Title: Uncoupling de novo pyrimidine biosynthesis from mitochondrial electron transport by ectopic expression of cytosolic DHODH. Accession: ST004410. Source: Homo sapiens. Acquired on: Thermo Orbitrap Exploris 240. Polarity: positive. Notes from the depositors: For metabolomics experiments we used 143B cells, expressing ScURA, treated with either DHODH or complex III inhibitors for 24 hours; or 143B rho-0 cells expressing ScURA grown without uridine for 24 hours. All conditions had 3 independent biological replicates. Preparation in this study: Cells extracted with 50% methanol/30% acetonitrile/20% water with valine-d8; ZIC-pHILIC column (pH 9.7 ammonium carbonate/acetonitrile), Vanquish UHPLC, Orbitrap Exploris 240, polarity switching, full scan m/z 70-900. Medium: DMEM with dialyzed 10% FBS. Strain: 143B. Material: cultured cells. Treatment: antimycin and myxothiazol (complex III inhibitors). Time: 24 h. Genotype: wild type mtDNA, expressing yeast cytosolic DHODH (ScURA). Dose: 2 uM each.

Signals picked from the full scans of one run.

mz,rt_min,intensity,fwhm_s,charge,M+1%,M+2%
240.143,17.37,1.4e5,449,-,-,-
163.133,17.39,8.7e4,499,-,-,-
396.332,17.42,1.1e5,39,-,-,-
227.201,17.42,1.1e5,236,-,-,-
276.931,17.42,6.9e4,79,-,-,-
300.202,17.43,1.7e5,504,-,-,-
293.222,17.45,7.7e4,24,-,-,-
352.306,17.46,1.7e5,139,1,22,-
243.207,17.46,7.2e4,31,-,-,-
335.279,17.46,7.1e4,28,-,-,-
220.133,17.48,3.2e5,32,1,17,-
161.096,17.50,1.2e5,27,-,-,-
291.253,17.50,1.0e5,486,-,-,-
316.188,17.51,7.3e4,23,-,-,-
234.185,17.53,1.6e5,29,-,-,-
308.280,17.57,1.2e5,281,-,-,-
288.253,17.57,6.9e4,23,-,-,-
331.002,17.59,1.2e5,22,-,-,-
462.845,17.60,1.0e5,43,-,-,-
327.008,17.62,4.0e5,24,1,10,92
197.128,17.62,1.9e5,25,-,-,-
199.169,17.62,1.5e5,26,-,-,-
304.248,17.62,1.2e5,17,-,-,-
372.066,17.62,7.5e4,21,-,-,-
253.191,17.62,7.4e4,26,-,-,-
146.165,17.65,6.1e5,16,-,-,-
228.196,17.65,2.6e5,53,-,-,-
247.227,17.65,2.0e5,69,1,16,-
410.041,17.65,1.2e5,115,-,-,-
259.190,17.65,9.2e4,13,-,-,-
278.211,17.65,8.6e4,16,-,-,-
223.180,17.67,2.0e5,33,1,16,-
316.285,17.67,1.3e5,21,1,27,-
238.180,17.67,1.2e5,31,-,-,-
388.227,17.67,1.0e5,21,-,-,-
298.274,17.68,9.2e4,19,-,-,-
128.954,17.70,4.8e5,28,-,-,-
264.899,17.70,3.0e5,83,-,-,-
274.910,17.70,1.7e5,4,-,-,-
147.169,17.70,6.9e4,62,-,-,-
279.159,17.73,7.6e5,15,1,18,-
324.217,17.73,2.5e5,13,-,-,-
149.023,17.73,2.2e5,16,1,11,-
236.201,17.73,8.7e4,18,-,-,-
235.181,17.73,7.5e4,22,-,-,-
225.196,17.74,2.3e5,45,1,22,-
232.181,17.74,1.4e5,20,-,-,-
209.154,17.74,1.1e5,26,-,-,-
432.023,17.74,8.1e4,79,-,-,-
205.086,17.74,6.6e4,17,-,-,-
181.134,17.76,1.1e5,28,-,-,-
275.176,17.79,2.7e5,19,1,21,-
182.118,17.79,9.5e4,27,-,-,-
258.243,17.81,1.2e5,17,-,-,-
272.258,17.82,2.9e5,28,1,18,-
231.186,17.84,1.3e5,18,-,-,-
254.248,17.84,9.3e4,16,-,-,-
371.316,17.87,1.0e5,33,1,28,-
391.284,17.87,8.2e4,22,-,-,-
247.181,17.89,8.1e4,16,-,-,-
111.092,17.92,1.9e5,97,-,-,-
220.170,17.92,9.2e4,20,-,-,-
226.180,17.96,1.4e5,422,-,-,-
419.316,17.96,1.3e5,24,1,26,-
85.076,17.98,1.8e5,4,-,-,-
103.087,17.98,1.5e5,4,-,-,-
87.092,17.98,8.7e4,67,-,-,-
112.087,17.98,7.3e4,133,-,-,-
146.165,18.00,7.7e5,26,-,-,-
234.918,18.00,5.1e5,4,-,-,-
274.910,18.00,3.9e5,4,-,-,-
250.892,18.00,1.8e5,4,-,-,-
156.991,18.00,1.7e5,16,-,-,-
340.882,18.00,1.5e5,6,-,-,-
290.884,18.00,1.1e5,4,-,-,-
184.920,18.00,7.6e4,5,-,-,-
158.986,18.00,7.2e4,10,-,-,-
113.107,18.04,2.6e5,128,-,-,-
338.342,18.06,6.1e5,18,1,24,3
708.512,18.06,1.1e5,37,1,58,-
340.894,18.06,9.2e4,78,-,-,-
680.481,18.08,1.6e5,40,1,51,-
383.400,18.09,1.1e5,21,1,33,-
310.191,18.11,1.7e5,18,1,20,-
663.454,18.11,1.0e5,38,1,44,-
176.971,18.14,7.5e5,6,-,-,-
194.085,18.19,7.3e5,19,-,-,-
274.274,18.22,8.4e4,18,-,-,-
286.881,18.23,1.2e5,69,-,-,-
202.922,18.25,9.4e4,97,-,-,-
212.099,18.25,7.9e4,5,-,-,-
171.113,18.31,1.1e6,8,-,-,-
158.165,18.31,7.9e4,143,-,-,-
74.096,18.38,9.0e5,7,-,-,-
128.954,18.38,5.6e5,11,-,-,-
162.929,18.38,7.0e4,96,-,-,-
128.954,18.44,5.6e5,4,-,-,-
74.096,18.46,8.2e5,21,-,-,-
115.123,18.46,3.3e5,149,-,-,-
239.139,18.47,9.0e5,123,-,-,-
128.954,18.54,5.4e5,5,-,-,-
128.954,18.62,5.8e5,9,-,-,-
186.912,18.63,9.4e4,101,-,-,-
139.123,18.70,1.6e5,334,-,-,-
226.905,18.75,7.2e4,121,-,-,-
128.954,18.84,5.9e5,10,-,-,-
316.304,18.89,8.3e4,37,-,-,-
194.085,18.91,4.8e5,17,-,-,-
128.954,18.92,6.2e5,14,-,-,-
315.301,18.96,4.3e5,37,-,-,-
88.076,18.97,2.5e5,358,-,-,-
85.076,19.02,2.5e5,4,-,-,-
98.071,19.02,1.2e5,4,-,-,-
103.087,19.02,1.1e5,4,-,-,-
128.954,19.26,5.8e5,17,-,-,-
85.076,19.26,3.1e5,4,-,-,-
103.087,19.26,1.4e5,4,-,-,-
98.071,19.26,8.1e4,4,-,-,-
171.113,19.39,7.3e5,10,-,-,-
128.954,19.39,5.5e5,28,-,-,-
171.149,19.41,5.0e5,33,-,-,-
171.113,19.56,7.2e5,13,-,-,-
194.085,19.62,4.0e5,18,-,-,-
230.248,19.79,7.9e4,45,-,-,-
194.085,19.88,3.4e5,5,-,-,-
194.085,19.98,3.7e5,9,-,-,-
171.149,20.03,4.9e5,27,-,-,-
85.076,20.08,4.0e5,4,-,-,-
103.087,20.08,1.5e5,4,-,-,-
98.071,20.08,8.0e4,4,-,-,-
171.113,20.09,7.2e5,4,-,-,-
194.085,20.09,3.5e5,4,-,-,-
171.113,20.35,7.9e5,17,-,-,-
194.085,20.40,3.7e5,18,-,-,-
171.149,20.45,4.9e5,29,-,-,-
171.113,20.52,8.3e5,9,-,-,-
171.113,20.58,8.3e5,5,-,-,-
217.107,20.65,7.2e4,123,-,-,-
171.113,20.66,8.4e5,5,-,-,-
239.139,20.74,8.9e5,41,-,-,-
85.076,20.81,4.3e5,4,-,-,-
103.087,20.81,1.7e5,4,-,-,-
98.071,20.81,1.2e5,4,-,-,-
194.085,20.89,3.7e5,10,-,-,-
171.113,20.92,9.4e5,15,-,-,-
194.085,20.99,4.0e5,6,-,-,-
104.071,21.08,7.8e5,19,-,-,-
194.085,21.12,3.6e5,7,-,-,-
171.113,21.29,1.0e6,13,-,-,-
239.139,21.34,8.9e5,46,-,-,-
114.091,21.36,1.1e5,328,-,-,-
171.149,21.47,5.1e5,75,-,-,-
128.954,21.47,4.1e5,7,-,-,-
171.113,21.52,1.1e6,15,-,-,-
194.085,21.52,3.9e5,27,-,-,-
85.076,21.54,3.5e5,4,-,-,-
103.087,21.54,1.5e5,4,-,-,-
98.071,21.54,1.4e5,4,-,-,-
128.954,21.68,4.0e5,16,-,-,-
194.085,21.71,3.9e5,8,-,-,-
130.159,21.71,2.0e5,98,1,9,-
104.071,21.81,8.9e5,5,-,-,-
85.076,21.83,4.6e5,4,-,-,-
103.087,21.83,2.0e5,4,-,-,-
98.071,21.83,8.9e4,4,-,-,-
101.071,21.83,6.9e4,4,-,-,-
171.113,21.86,1.1e6,9,-,-,-
128.954,21.92,4.0e5,13,-,-,-
239.139,21.94,8.6e5,7,-,-,-
171.113,21.99,1.1e6,10,-,-,-
104.071,21.99,9.6e5,15,-,-,-
194.085,22.00,4.1e5,8,-,-,-
171.149,22.10,4.7e5,18,-,-,-
104.071,22.12,9.5e5,4,-,-,-
85.076,22.15,4.5e5,4,-,-,-
194.085,22.15,4.1e5,13,-,-,-
128.954,22.15,3.6e5,35,-,-,-
98.071,22.15,1.9e5,4,-,-,-
103.087,22.15,1.8e5,4,-,-,-
104.071,22.16,9.8e5,5,-,-,-
104.071,22.31,1.0e6,10,-,-,-
85.076,22.36,3.3e5,4,-,-,-
98.071,22.36,1.5e5,4,-,-,-
103.087,22.36,1.5e5,4,-,-,-
171.149,22.39,5.0e5,15,-,-,-
239.139,22.44,8.8e5,59,-,-,-
85.076,22.44,2.2e5,4,-,-,-
103.087,22.44,9.8e4,4,-,-,-
194.085,22.45,4.3e5,13,-,-,-
104.071,22.55,1.1e6,16,-,-,-
194.085,22.55,4.0e5,4,-,-,-
171.149,22.74,4.7e5,21,-,-,-
194.085,22.74,4.4e5,7,-,-,-
190.107,22.81,4.1e5,38,-,-,-
104.071,22.83,1.1e6,6,-,-,-
194.085,22.86,4.3e5,10,-,-,-
237.196,22.86,2.2e5,58,-,-,-
104.071,22.94,1.1e6,6,-,-,-
234.077,22.95,7.6e5,263,-,-,-
